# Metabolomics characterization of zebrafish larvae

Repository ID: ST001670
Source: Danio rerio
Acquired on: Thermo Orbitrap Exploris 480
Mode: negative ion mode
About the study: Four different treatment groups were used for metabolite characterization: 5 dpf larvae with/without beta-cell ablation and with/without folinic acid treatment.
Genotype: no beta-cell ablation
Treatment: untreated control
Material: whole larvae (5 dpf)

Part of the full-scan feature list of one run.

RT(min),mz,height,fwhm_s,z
7.57,217.003,4.3e5,8,1
7.57,111.009,4.1e5,8,1
7.57,196.036,2.6e5,7,-
7.57,185.028,2.3e5,8,-
7.57,220.119,2.2e5,4,-
7.57,537.002,1.7e5,6,-
7.57,234.914,1.4e5,5,-
7.57,202.987,1.4e5,11,-
7.57,203.104,1.3e5,5,-
7.57,196.994,1.3e5,6,-
7.57,122.970,1.2e5,8,-
7.57,158.939,1.0e5,7,-
7.57,98.972,9.6e4,10,-
7.57,176.949,8.0e4,7,-
7.57,174.954,7.4e4,7,-
7.57,301.484,7.1e4,5,-
7.57,307.981,6.9e4,7,-
7.57,355.088,5.9e4,6,-
7.57,178.945,5.6e4,5,-
7.57,85.030,5.4e4,10,-
7.58,287.125,4.3e5,5,1
7.58,341.076,3.6e5,5,-
7.58,442.017,3.5e5,6,1
7.58,457.036,1.1e5,5,-
7.58,385.102,5.5e4,5,-
7.58,154.028,5.4e4,4,-
7.59,127.001,1.1e5,13,-
7.59,124.002,1.1e5,12,-
7.59,116.047,9.8e4,3,-
7.59,102.056,6.9e4,3,-
7.60,237.989,4.8e5,5,-
7.60,321.060,1.6e5,7,-
7.60,486.220,1.1e5,4,-
7.60,522.986,1.0e5,7,-
7.60,149.072,7.9e4,4,-
7.60,191.008,6.8e4,7,-
7.60,396.074,5.3e4,12,-
7.61,810.811,2.1e5,5,-
7.61,810.309,1.2e5,4,-
7.61,289.115,1.2e5,3,-
